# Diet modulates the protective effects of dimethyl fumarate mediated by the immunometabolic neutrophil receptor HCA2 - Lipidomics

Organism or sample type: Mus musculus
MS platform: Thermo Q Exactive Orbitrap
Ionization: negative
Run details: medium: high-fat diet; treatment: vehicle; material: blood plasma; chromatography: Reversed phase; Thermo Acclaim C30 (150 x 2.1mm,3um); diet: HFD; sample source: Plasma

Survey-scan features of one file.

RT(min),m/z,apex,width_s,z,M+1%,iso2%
22.31,780.880,5.2e4,45,-,-,-
22.31,836.891,4.9e4,69,-,-,-
22.31,997.833,4.9e4,80,-,-,-
22.31,970.828,4.7e4,34,-,-,-
22.31,798.848,4.5e4,99,-,-,-
22.31,891.860,4.5e4,37,-,-,-
22.31,904.880,3.9e4,59,-,-,-
22.31,469.914,3.7e4,103,-,-,-
22.31,959.849,3.6e4,47,-,-,-
22.31,984.845,3.6e4,31,-,-,-
22.31,1002.814,3.3e4,35,-,-,-
22.35,850.822,1.8e5,146,-,-,-
22.35,918.811,1.6e5,69,1,22,35
22.35,932.826,1.1e5,31,-,-,-
22.35,864.839,1.1e5,65,1,21,42
22.35,741.866,1.0e5,187,-,-,-
22.35,1054.784,7.9e4,71,1,28,48
22.35,784.832,7.4e4,154,-,-,-
22.35,1068.800,7.4e4,32,-,-,-
22.35,877.841,7.2e4,32,-,-,-
22.35,834.851,6.3e4,51,1,42,-
22.35,861.858,6.2e4,36,-,-,-
22.35,902.840,5.6e4,33,1,33,-
22.35,945.828,5.6e4,220,-,-,-
22.35,1013.818,5.3e4,42,1,72,-
22.35,782.916,5.2e4,146,-,-,-
22.35,826.860,4.9e4,31,-,-,-
22.35,1136.788,4.8e4,132,-,-,-
22.35,918.892,4.8e4,33,-,-,-
22.35,943.861,4.8e4,145,1,29,-
22.35,1204.776,4.6e4,27,-,-,-
22.35,619.906,4.4e4,147,-,-,-
22.35,690.884,4.3e4,132,-,-,-
22.35,916.856,4.2e4,51,-,-,-
22.35,1190.758,4.1e4,31,-,-,-
22.35,922.797,3.6e4,24,-,-,-
22.35,810.864,3.6e4,84,-,-,-
22.35,772.887,3.5e4,65,-,-,-
22.35,783.836,3.4e4,25,-,-,-
22.35,894.847,3.4e4,53,-,-,-
22.35,986.879,3.4e4,29,-,-,-
22.35,1052.832,3.3e4,24,-,-,-
22.35,976.769,3.1e4,31,-,-,-
22.40,1081.804,4.0e4,190,1,81,-
22.40,976.854,3.2e4,40,-,-,-
22.50,844.588,7.7e4,24,1,58,42
22.50,872.620,6.1e4,17,1,53,38
22.50,854.619,6.1e4,19,1,63,-
22.50,694.402,5.4e4,39,1,41,-
22.50,882.648,4.4e4,21,1,51,-
22.50,1295.090,3.9e4,28,1,80,68
22.50,1334.150,3.4e4,61,1,63,-
22.50,817.559,3.4e4,45,-,-,-
22.50,834.559,3.3e4,24,-,-,-
22.59,1333.146,3.5e4,67,-,-,-
22.61,1305.115,3.6e4,200,-,-,-
23.12,900.651,3.7e4,35,-,-,-
23.12,910.679,3.4e4,29,-,-,-
23.12,1418.243,3.3e4,146,1,66,-
23.19,1390.211,3.4e4,144,1,74,-
23.19,1417.241,3.4e4,57,-,-,-
23.79,1239.024,3.9e4,173,-,-,-
23.90,1210.994,4.1e4,172,-,-,-
23.93,1127.900,4.1e4,178,-,-,-
23.98,1183.966,4.1e4,191,-,-,-
24.02,1211.998,3.6e4,155,-,-,-
24.27,1212.995,3.3e4,99,-,-,-
24.30,1192.990,6.2e4,125,1,82,-
24.30,1136.926,5.6e4,286,1,87,57
24.30,1221.019,5.6e4,184,-,-,-
24.30,1154.931,4.6e4,210,-,-,-
24.32,1249.051,5.4e4,94,-,-,-
24.32,1389.208,4.2e4,23,-,-,-
24.32,1306.118,3.8e4,154,1,70,-
24.32,1361.175,3.4e4,21,-,-,-
24.32,724.430,3.4e4,22,-,-,-
24.32,1156.931,3.2e4,205,1,66,-
24.32,1223.027,3.1e4,190,-,-,-
24.42,1164.959,5.7e4,110,-,-,-
24.42,1182.962,4.6e4,156,-,-,-
24.42,1278.085,3.9e4,181,-,-,-
24.44,1109.897,3.1e4,201,-,-,-
24.51,1165.957,4.6e4,220,-,-,-
24.57,1108.894,4.0e4,78,-,-,-
24.57,1098.866,4.0e4,63,1,65,-
24.57,750.463,3.6e4,58,-,-,-
24.57,688.431,3.5e4,51,-,-,-
24.57,784.537,3.1e4,47,-,-,-
24.59,1240.028,3.2e4,212,-,-,-
24.67,1155.933,4.0e4,173,-,-,-
25.06,946.838,3.1e4,350,-,-,-
25.11,566.902,3.6e4,45,-,-,-
25.33,1222.022,4.6e4,186,-,-,-
25.70,1126.898,4.5e4,151,-,-,-
25.97,634.889,4.8e4,32,-,-,-
25.97,702.877,3.9e4,42,-,-,-
26.10,1217.778,3.2e4,93,-,-,-
26.15,1149.790,3.6e4,178,-,-,-
26.22,1122.769,5.2e4,253,-,-,-
26.30,731.883,4.0e4,42,-,-,-
26.53,1046.749,3.1e4,53,-,-,-
26.56,1250.054,4.1e4,276,-,-,-
26.66,1030.820,3.4e4,80,-,-,-
26.85,697.888,3.9e4,64,-,-,-
26.87,1277.082,4.2e4,57,-,-,-
27.12,1272.761,3.6e4,57,-,-,-
27.14,1014.825,3.1e4,126,-,-,-
27.21,1258.745,3.8e4,360,-,-,-
27.23,854.615,4.1e4,75,-,-,-
27.26,640.334,3.6e4,140,-,-,-
27.77,634.889,3.2e4,39,-,-,-
27.86,867.857,3.8e4,24,-,-,-
27.90,998.822,3.7e4,129,-,-,-
28.10,1044.836,3.5e4,19,-,-,-
28.57,1340.747,3.9e4,54,-,-,-
28.57,1149.791,3.4e4,102,-,-,-
28.59,1147.816,3.3e4,117,-,-,-
28.67,935.845,3.9e4,30,-,-,-
28.91,779.827,6.3e4,698,-,-,-
29.29,833.863,4.1e4,38,-,-,-
29.32,1201.787,3.8e4,16,-,-,-
29.32,1037.825,3.6e4,22,-,-,-
29.47,901.852,3.3e4,210,-,-,-
29.49,697.888,3.4e4,111,-,-,-
29.67,1296.805,3.9e4,17,-,-,-
29.74,866.834,3.1e4,122,-,-,-
29.76,666.368,8.6e4,378,-,-,-
29.76,696.397,4.3e4,67,-,-,-
29.76,774.797,4.3e4,508,-,-,-
29.76,695.403,3.2e4,279,-,-,-
30.08,729.512,3.9e4,41,-,-,-
30.10,1269.772,4.6e4,27,-,-,-
30.75,1486.751,4.3e4,50,-,-,-
30.75,970.827,3.5e4,16,-,-,-
30.75,724.429,3.2e4,37,-,-,-
30.80,702.877,5.0e4,16,-,-,-
30.80,634.889,4.6e4,14,-,-,-
30.80,566.901,4.4e4,18,-,-,-
30.80,770.865,3.3e4,13,-,-,-
30.85,861.828,3.3e4,136,-,-,-
31.07,1182.960,3.5e4,49,-,-,-
31.20,668.366,6.0e4,134,-,-,-
31.20,734.458,5.7e4,438,-,-,-
31.20,722.431,4.6e4,136,1,42,-
31.20,667.371,3.8e4,37,-,-,-
31.58,762.490,4.1e4,187,-,-,-
31.58,1030.819,3.3e4,44,-,-,-
31.76,725.853,5.0e4,264,-,-,-
31.76,882.646,3.4e4,210,1,66,-
31.76,1202.784,3.3e4,20,-,-,-
31.78,679.397,5.1e4,141,-,-,-
31.78,1108.894,4.0e4,47,1,63,-
31.78,790.522,3.3e4,84,-,-,-
31.78,1037.826,3.3e4,123,-,-,-
31.80,728.473,5.1e4,376,-,-,-
31.83,575.864,5.3e4,680,-,-,-
31.90,1003.833,3.9e4,10,-,-,-
32.01,930.835,3.4e4,219,-,-,-
32.18,902.839,3.2e4,25,-,-,-
32.23,507.876,4.0e4,197,-,-,-
32.32,983.789,3.4e4,110,-,-,-
32.49,1065.812,4.3e4,134,-,-,-
32.51,1408.736,3.2e4,40,-,-,-
32.53,934.822,3.2e4,66,-,-,-
32.65,1027.832,3.4e4,136,-,-,-
32.74,929.818,3.2e4,20,-,-,-
32.89,789.526,4.4e4,467,-,-,-
32.94,674.725,4.5e4,29,-,-,-
32.94,589.880,4.3e4,435,-,-,-
32.96,847.814,5.4e4,586,-,-,-
33.00,788.522,7.3e4,599,-,-,-
33.00,827.586,3.9e4,49,-,-,-
33.00,861.828,3.3e4,92,-,-,-
33.02,643.852,6.9e4,684,-,-,-
33.02,688.741,3.9e4,94,-,-,-
33.07,502.845,4.0e4,256,-,-,-
33.09,570.834,4.0e4,50,-,-,-
33.24,649.369,7.8e4,469,-,-,-
33.24,707.429,4.5e4,78,-,-,-
33.24,556.817,3.9e4,119,-,-,-
33.40,1051.778,3.2e4,215,-,-,-
33.64,969.838,3.2e4,12,-,-,-
33.71,772.884,3.8e4,36,-,-,-
33.71,1272.761,3.5e4,61,-,-,-
33.71,1201.785,3.3e4,216,1,46,-
33.71,935.845,3.1e4,50,-,-,-
33.73,840.872,3.1e4,12,-,-,-
33.88,772.804,3.1e4,29,-,-,-
33.90,1065.811,4.5e4,94,-,-,-
33.90,1269.770,3.3e4,21,-,-,-
34.03,1066.807,3.1e4,46,-,-,-
34.23,705.431,9.1e4,353,-,-,-
34.23,743.492,7.4e4,511,1,32,-
34.23,690.449,5.5e4,172,-,-,-
34.23,662.418,4.0e4,18,-,-,-
34.26,733.463,6.7e4,534,-,-,-
34.26,1071.821,3.1e4,16,-,-,-
34.30,910.772,4.1e4,136,-,-,-
34.30,978.760,3.8e4,90,-,-,-
34.30,690.414,3.7e4,25,-,-,-
